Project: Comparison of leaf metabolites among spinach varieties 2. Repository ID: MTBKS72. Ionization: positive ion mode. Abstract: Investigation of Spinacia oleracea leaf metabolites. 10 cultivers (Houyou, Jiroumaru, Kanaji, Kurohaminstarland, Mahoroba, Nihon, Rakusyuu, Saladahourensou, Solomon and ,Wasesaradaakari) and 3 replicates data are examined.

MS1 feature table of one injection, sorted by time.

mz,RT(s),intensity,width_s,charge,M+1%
215.844,1307,1.2e4,13,-,-
614.262,1309,2.0e4,13,-,-
359.734,1309,1.8e4,13,-,-
551.854,1309,1.6e4,33,-,-
359.739,1311,1.9e4,37,-,-
539.597,1311,1.6e4,25,1,41
179.868,1311,1.4e4,15,-,-
394.864,1312,2.6e4,23,-,-
368.540,1312,1.9e4,17,-,-
269.805,1312,1.8e4,10,-,-
425.237,1312,1.6e4,23,-,-
502.548,1312,1.5e4,12,-,-
179.869,1312,1.5e4,13,-,-
541.616,1312,1.3e4,35,-,-
425.239,1317,2.6e4,15,-,-
368.543,1317,2.1e4,10,-,-
394.858,1317,1.6e4,12,-,-
614.205,1317,1.4e4,27,-,-
378.030,1317,1.2e4,29,-,-
223.519,1317,1.1e4,67,-,-
921.334,1318,2.9e4,10,-,-
502.556,1318,2.6e4,13,-,-
427.285,1318,2.4e4,12,-,-
637.213,1318,1.6e4,8,-,-
552.800,1318,1.6e4,19,-,-
690.991,1318,1.2e4,21,-,-
394.871,1320,3.5e4,15,-,-
1105.596,1320,2.9e4,30,-,-
425.245,1320,2.9e4,26,-,-
460.682,1320,2.9e4,14,-,-
368.549,1320,2.4e4,55,-,-
345.514,1320,1.7e4,12,-,-
268.119,1320,1.5e4,8,-,-
1097.697,1320,1.5e4,14,-,-
198.186,1320,1.2e4,22,-,-
223.516,1320,1.1e4,43,-,-
142.098,1322,1.1e4,31,-,-
408.208,1324,3.6e4,8,-,-
771.270,1324,3.3e4,10,-,-
1381.988,1324,3.2e4,20,-,-
425.248,1324,3.0e4,18,-,-
612.208,1324,1.1e4,70,-,-
327.692,1326,1.5e4,31,-,-
376.033,1326,1.2e4,46,-,-
497.311,1326,1.1e4,10,-,-
223.522,1326,1.1e4,20,-,-
266.233,1328,1.1e4,24,-,-
327.688,1332,1.1e4,22,-,-
425.261,1334,2.8e4,43,-,-
551.352,1334,1.2e4,14,-,-
345.516,1336,1.2e4,20,-,-
326.435,1338,3.5e4,6,-,-
847.229,1338,2.2e4,8,-,-
368.559,1340,2.0e4,14,-,-
551.854,1340,1.4e4,31,-,-
378.031,1340,1.1e4,33,-,-
552.822,1342,3.5e4,27,-,-
394.875,1342,3.1e4,20,-,-
425.250,1342,2.6e4,16,-,-
460.686,1342,2.5e4,11,-,-
368.553,1342,2.0e4,52,-,-
502.587,1344,2.6e4,24,-,-
359.729,1344,1.6e4,32,-,-
811.388,1344,1.2e4,36,-,-
789.752,1346,3.3e4,24,-,-
394.878,1346,2.0e4,18,-,-
215.843,1346,1.7e4,106,-,-
405.207,1346,1.6e4,159,-,-
266.233,1346,1.6e4,10,-,-
812.417,1348,2.2e4,33,-,-
425.255,1348,2.0e4,15,-,-
215.845,1348,1.2e4,9,-,-
359.735,1351,2.2e4,50,-,-
425.277,1351,1.6e4,14,-,-
425.272,1353,3.3e4,12,-,-
394.896,1353,3.2e4,18,-,-
460.710,1353,2.9e4,12,-,-
921.391,1353,2.9e4,19,-,-
502.592,1353,2.7e4,12,-,-
455.192,1353,2.6e4,7,-,-
368.570,1353,2.1e4,12,-,-
609.218,1353,1.7e4,12,-,-
249.207,1353,1.4e4,14,-,-
345.534,1353,1.3e4,14,-,-
803.201,1353,1.1e4,12,-,-
789.771,1355,3.6e4,16,-,-
541.282,1355,3.4e4,41,-,-
394.892,1355,2.8e4,12,-,-
425.267,1355,2.5e4,20,-,-
460.705,1355,2.5e4,18,-,-
325.208,1355,1.1e4,14,-,-
359.741,1356,2.0e4,48,-,-
215.840,1356,1.6e4,32,-,-
154.173,1356,1.2e4,38,-,-
691.041,1358,3.6e4,18,-,-
552.836,1358,3.2e4,29,-,-
1382.042,1358,2.8e4,23,-,-
539.585,1360,1.4e4,32,-,-
394.887,1362,2.7e4,29,-,-
921.368,1362,2.4e4,11,-,-
502.580,1362,2.2e4,23,-,-
368.562,1362,1.8e4,38,-,-
327.692,1362,1.1e4,16,-,-
618.297,1363,2.6e4,5,-,-
327.689,1363,1.3e4,36,-,-
610.211,1363,1.1e4,58,-,-
425.252,1365,2.2e4,16,-,-
368.553,1365,1.9e4,38,-,-
833.212,1367,3.7e4,7,1,51
619.202,1367,2.7e4,7,-,-
1139.650,1367,1.5e4,58,-,-
394.872,1371,2.3e4,13,-,-
502.559,1371,2.2e4,38,-,-
1097.705,1371,1.4e4,7,-,-
345.514,1371,1.3e4,16,-,-
394.878,1373,3.4e4,33,-,-
1382.015,1373,3.0e4,56,-,-
921.357,1373,2.8e4,13,-,-
425.254,1373,2.6e4,11,-,-
460.691,1373,2.5e4,26,-,-
269.799,1373,1.6e4,43,-,-
345.519,1373,1.5e4,17,-,-
325.195,1373,1.2e4,24,-,-
789.743,1374,3.8e4,30,-,-
839.333,1374,3.5e4,9,-,-
520.232,1374,2.5e4,9,-,-
691.008,1376,2.5e4,27,-,-
460.699,1378,2.3e4,36,-,-
502.574,1378,2.3e4,25,-,-
394.880,1380,2.9e4,27,-,-
249.207,1380,1.1e4,21,-,-
827.405,1382,3.7e4,10,-,-
519.332,1382,3.4e4,10,-,-
394.863,1382,1.8e4,38,-,-
1043.991,1382,1.5e4,12,-,-
1119.519,1382,1.4e4,10,1,56
394.869,1384,3.1e4,19,-,-
841.422,1384,2.5e4,8,-,-
425.244,1384,2.3e4,10,-,-
368.546,1384,1.9e4,43,-,-
327.690,1384,1.8e4,17,-,-
539.610,1384,1.4e4,10,-,-
690.998,1384,1.4e4,17,-,-
614.226,1384,1.3e4,15,-,-
484.185,1384,1.2e4,8,-,-
154.173,1384,1.2e4,74,-,-
921.371,1386,2.2e4,27,-,-
179.868,1386,1.4e4,94,-,-
236.184,1390,2.5e4,30,-,-
626.245,1390,1.6e4,8,-,-
327.690,1392,1.4e4,29,-,-
1097.710,1392,1.2e4,7,-,-
921.335,1395,2.4e4,23,-,-
541.611,1395,1.3e4,33,-,-
425.248,1397,2.3e4,23,-,-
368.549,1397,1.7e4,18,-,-
1139.650,1397,1.5e4,39,-,-
327.690,1397,1.3e4,59,-,-
378.031,1397,1.2e4,27,-,-
541.616,1397,1.2e4,30,-,-
249.207,1397,1.1e4,26,-,-
415.217,1397,1.1e4,11,-,-
266.233,1397,1.0e4,27,-,-
1123.675,1399,2.7e4,56,-,-
269.806,1399,1.5e4,17,-,-
552.817,1401,3.5e4,19,-,-
179.870,1401,1.1e4,15,-,-
789.729,1403,3.2e4,21,-,-
1105.602,1403,2.6e4,15,-,-
502.565,1403,2.2e4,25,-,-
460.679,1403,1.8e4,13,-,-
611.288,1403,1.8e4,18,-,-
425.235,1403,1.6e4,19,-,-
539.587,1403,1.5e4,26,-,-
179.869,1403,1.3e4,66,-,-
861.375,1405,3.3e4,6,-,-
236.185,1405,2.8e4,23,-,-
1381.988,1405,2.7e4,17,-,-
1026.006,1405,2.3e4,13,-,-
460.690,1405,2.0e4,13,-,-
394.871,1405,1.8e4,11,-,-
215.844,1405,1.5e4,56,-,-
215.841,1405,1.5e4,104,-,-
1039.461,1405,1.5e4,8,-,-
490.229,1409,3.4e4,9,-,-
789.743,1409,2.6e4,9,-,-
198.186,1409,1.1e4,33,-,-
154.174,1410,1.0e4,15,-,-
810.386,1412,2.5e4,687,-,-
539.608,1412,1.5e4,14,-,-
612.209,1412,1.1e4,37,-,-
394.902,1414,1.7e4,7,-,-
552.838,1416,3.7e4,22,-,-
552.847,1416,3.0e4,11,-,-
502.590,1416,2.4e4,33,-,-
460.708,1416,2.2e4,33,-,-
551.352,1416,1.6e4,43,2,85
1105.660,1417,2.9e4,24,-,-
269.804,1417,1.8e4,60,-,-
359.732,1417,1.8e4,90,-,-
